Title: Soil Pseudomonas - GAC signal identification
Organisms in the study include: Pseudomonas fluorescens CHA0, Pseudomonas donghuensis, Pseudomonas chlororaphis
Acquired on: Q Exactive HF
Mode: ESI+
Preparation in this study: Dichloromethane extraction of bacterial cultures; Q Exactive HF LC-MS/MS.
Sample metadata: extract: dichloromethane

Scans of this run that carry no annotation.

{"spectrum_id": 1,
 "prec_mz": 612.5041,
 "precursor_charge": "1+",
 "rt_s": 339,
 "x": [57.0705,74.0969,303.3371,307.8877,340.7738],
 "intensity": [101,1000,70,35,42]}

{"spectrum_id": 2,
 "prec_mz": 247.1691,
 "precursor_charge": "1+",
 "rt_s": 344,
 "x": [57.0705,81.0701,107.0853,121.1004,124.0870,133.0643,145.1001,148.0860,149.0593,149.0955,191.1066,205.1213,219.1732,247.1672],
 "intensity": [477,30,46,30,928,45,70,44,28,53,86,92,55,1000]}

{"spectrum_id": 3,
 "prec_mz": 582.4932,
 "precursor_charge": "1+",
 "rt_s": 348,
 "x": [57.0705,74.0969,120.9427,127.9106,132.9904,219.0896,303.3295,549.2767],
 "intensity": [124,1000,35,34,42,228,45,37]}

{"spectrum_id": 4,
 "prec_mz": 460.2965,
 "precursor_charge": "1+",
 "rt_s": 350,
 "x": [57.0706,74.0969,275.0825,331.1448,387.2096],
 "intensity": [139,1000,309,375,88]}

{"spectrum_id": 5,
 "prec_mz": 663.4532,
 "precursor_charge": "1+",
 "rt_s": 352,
 "x": [55.0281,57.0705,251.0456,327.0771,383.1403,439.2025,495.2648,551.3282,607.3841,663.4557],
 "intensity": [47,211,46,366,475,624,1000,379,82,47]}

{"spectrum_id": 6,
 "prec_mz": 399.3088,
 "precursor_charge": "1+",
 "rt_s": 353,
 "x": [57.0703,69.0704,71.0858,80.9482,81.0703,83.0859,95.0857,101.0600,130.0890,178.0690,188.1796,221.2555,221.2795,282.7841,303.3503,399.3058],
 "intensity": [108,88,70,55,78,104,106,59,48,58,50,105,76,49,55,1000]}

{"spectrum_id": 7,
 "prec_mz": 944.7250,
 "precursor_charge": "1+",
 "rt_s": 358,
 "x": [327.0772,383.1400,439.2026,495.2650,551.3273,607.3903,663.4531],
 "intensity": [199,390,586,1000,592,313,58]}

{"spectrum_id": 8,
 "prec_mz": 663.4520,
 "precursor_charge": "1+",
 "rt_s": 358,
 "x": [55.0279,57.0705,251.0472,327.0775,383.1403,439.2027,495.2651,551.3279,607.3903,663.4488],
 "intensity": [37,234,32,367,456,650,1000,362,88,79]}

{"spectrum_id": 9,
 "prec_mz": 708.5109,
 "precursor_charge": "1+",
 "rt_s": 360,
 "x": [55.0283,57.0705,327.0781,383.1401,439.2032,495.2654,551.3282,551.4250,607.3904,663.4536],
 "intensity": [33,169,226,404,656,1000,583,35,350,96]}

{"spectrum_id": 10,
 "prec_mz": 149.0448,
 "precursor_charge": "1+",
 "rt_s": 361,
 "x": [73.0474,79.0546,81.0702,91.0579,93.0701,107.0854,121.0282,149.0451],
 "intensity": [324,946,308,511,421,418,1000,339]}

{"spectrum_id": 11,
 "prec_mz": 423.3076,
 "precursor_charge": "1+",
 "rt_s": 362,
 "x": [57.0706,363.2862,367.2416,423.3069],
 "intensity": [243,500,55,1000]}

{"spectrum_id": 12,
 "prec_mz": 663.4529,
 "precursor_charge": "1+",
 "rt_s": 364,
 "x": [55.0281,57.0705,251.0464,327.0775,383.1400,439.2026,495.2649,551.3276,607.3902],
 "intensity": [40,261,34,418,518,653,1000,354,76]}

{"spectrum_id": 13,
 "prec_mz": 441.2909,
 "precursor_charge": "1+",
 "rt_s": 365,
 "x": [57.0705,235.1243,253.1348,329.1661,385.2286,441.2916],
 "intensity": [44,39,122,281,1000,135]}

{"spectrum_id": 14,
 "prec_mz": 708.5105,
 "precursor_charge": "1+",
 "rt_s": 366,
 "x": [55.0279,57.0705,74.0970,327.0775,383.1402,439.2029,495.2653,551.3278,607.3910,663.4521],
 "intensity": [37,164,83,221,410,601,1000,580,316,85]}

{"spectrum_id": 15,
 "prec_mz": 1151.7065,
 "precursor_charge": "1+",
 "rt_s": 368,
 "x": [377.1865,383.1385,439.2004,489.2596,495.2673,551.3278,607.3879,685.4348],
 "intensity": [42,47,51,141,107,54,33,1000]}

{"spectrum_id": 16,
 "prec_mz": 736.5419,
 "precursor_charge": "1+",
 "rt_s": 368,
 "x": [57.0705,74.0969,383.1400,439.2025,495.2650,551.3276,607.3902],
 "intensity": [137,1000,43,63,102,53,30]}

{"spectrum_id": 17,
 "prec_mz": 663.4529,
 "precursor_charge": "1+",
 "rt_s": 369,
 "x": [55.0281,57.0705,251.0464,327.0776,383.1400,439.2026,495.2650,551.3278,607.3905],
 "intensity": [40,252,34,407,498,629,1000,367,75]}

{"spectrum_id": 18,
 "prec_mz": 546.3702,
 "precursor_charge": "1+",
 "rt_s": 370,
 "x": [57.0706,74.0969,263.0461,303.3303,305.0924,361.1561,417.2180,473.2799],
 "intensity": [150,1000,45,44,87,121,183,75]}

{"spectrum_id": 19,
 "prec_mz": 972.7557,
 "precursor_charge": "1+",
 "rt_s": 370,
 "x": [327.0778,383.1402,439.2027,495.2652,551.3275,607.3904,663.4525],
 "intensity": [205,361,605,1000,573,288,67]}

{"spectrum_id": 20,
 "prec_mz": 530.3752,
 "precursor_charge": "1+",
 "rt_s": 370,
 "x": [57.0705,74.0969,289.0985,345.1610,401.2232,457.2852],
 "intensity": [105,1000,38,120,317,71]}

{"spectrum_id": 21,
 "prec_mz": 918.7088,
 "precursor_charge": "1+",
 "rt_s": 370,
 "x": [327.0773,383.1400,439.2028,495.2652,551.3278,607.3901,663.4547],
 "intensity": [237,428,605,1000,475,260,59]}

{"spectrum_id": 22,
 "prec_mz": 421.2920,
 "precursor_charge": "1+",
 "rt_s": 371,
 "x": [57.0705,135.0410,147.1164,179.0309,197.0421,210.1850,265.1772,291.1550,303.3246,309.1668,309.2036,365.2612,421.2896],
 "intensity": [104,37,32,114,114,34,336,38,61,475,43,162,1000]}

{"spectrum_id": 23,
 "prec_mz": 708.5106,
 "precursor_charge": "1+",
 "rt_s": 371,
 "x": [55.0282,57.0705,219.1293,327.0773,383.1398,439.2023,495.2648,551.3274,607.3900,663.4549],
 "intensity": [41,175,35,239,446,659,1000,507,296,62]}

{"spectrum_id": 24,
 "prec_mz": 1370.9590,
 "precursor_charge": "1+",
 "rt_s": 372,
 "x": [327.0774,383.1399,439.2026,495.2650,551.3274,607.3903,663.4527],
 "intensity": [121,349,600,1000,501,446,312]}

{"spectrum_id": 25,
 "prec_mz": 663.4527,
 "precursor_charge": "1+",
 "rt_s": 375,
 "x": [55.0281,57.0705,251.0465,327.0775,383.1400,439.2026,495.2650,551.3276,607.3910],
 "intensity": [40,285,37,473,562,693,1000,371,75]}

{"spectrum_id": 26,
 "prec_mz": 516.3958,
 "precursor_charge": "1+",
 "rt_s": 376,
 "x": [57.0705,59.0497,74.0969,237.1395,291.0786,331.1813,348.1438,387.2442,403.2021,404.2060,443.3066],
 "intensity": [170,46,1000,65,43,172,50,792,34,112,289]}

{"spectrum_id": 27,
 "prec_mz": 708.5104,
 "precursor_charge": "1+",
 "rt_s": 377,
 "x": [55.0279,57.0705,327.0775,383.1398,439.2025,495.2649,551.3273,607.3900,663.4529],
 "intensity": [36,153,203,399,616,1000,565,339,81]}

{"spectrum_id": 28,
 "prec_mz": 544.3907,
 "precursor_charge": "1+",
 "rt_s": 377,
 "x": [57.0705,74.0969,219.0034,219.0296,303.3175,359.1768,415.2383,471.3015],
 "intensity": [135,1000,86,35,34,121,116,133]}

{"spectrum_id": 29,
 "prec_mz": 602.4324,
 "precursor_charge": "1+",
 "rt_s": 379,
 "x": [57.0705,74.0969,211.0513,305.0928,361.1557,417.2181,473.2816,529.3435],
 "intensity": [128,1000,32,52,96,202,109,54]}

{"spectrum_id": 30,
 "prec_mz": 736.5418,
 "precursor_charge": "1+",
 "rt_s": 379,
 "x": [57.0705,74.0969,383.1401,439.2027,495.2655,551.3278,607.3901],
 "intensity": [137,1000,36,60,103,61,38]}
